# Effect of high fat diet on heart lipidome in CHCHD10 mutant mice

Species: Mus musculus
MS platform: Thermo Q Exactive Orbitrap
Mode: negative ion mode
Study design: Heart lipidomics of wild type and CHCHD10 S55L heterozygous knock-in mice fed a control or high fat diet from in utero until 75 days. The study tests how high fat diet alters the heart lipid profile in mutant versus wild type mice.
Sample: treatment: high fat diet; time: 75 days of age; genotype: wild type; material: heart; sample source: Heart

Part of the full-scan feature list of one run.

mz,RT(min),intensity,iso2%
1013.477,9.52,1.6e5,19
1030.466,9.52,1.2e5,14
1043.466,9.52,8.2e4,15
1081.466,9.52,6.3e4,15
1007.460,9.52,5.2e4,-
961.463,9.54,8.0e4,21
1065.449,9.54,5.8e4,16
508.341,9.60,1.2e5,6
736.521,9.62,1.3e5,11
677.398,9.79,5.1e5,10
745.386,9.79,5.9e4,-
651.382,9.81,6.3e5,7
1081.465,9.81,1.1e5,16
719.370,9.81,6.7e4,-
1075.447,9.81,6.0e4,-
1098.451,9.81,5.7e4,-
1013.476,9.83,2.9e5,16
1030.466,9.83,1.8e5,19
961.463,9.83,1.6e5,19
1043.466,9.83,1.3e5,16
1065.449,9.83,8.4e4,-
650.406,9.83,7.7e4,-
467.321,9.83,7.1e4,-
1003.447,9.83,6.3e4,33
1029.451,9.83,5.8e4,-
976.418,9.85,7.6e4,20
1007.459,9.87,8.3e4,-
479.320,9.87,5.3e4,-
331.265,9.89,1.8e5,-
949.524,10.01,1.5e5,19
866.557,10.10,6.9e4,-
604.365,10.14,3.1e5,13
587.375,10.14,6.6e4,-
613.390,10.16,1.4e5,9
577.346,10.16,9.7e4,30
567.385,10.16,9.4e4,-
630.381,10.18,6.6e5,8
603.362,10.18,2.6e5,-
355.159,10.20,2.1e5,-
442.167,10.20,1.2e5,-
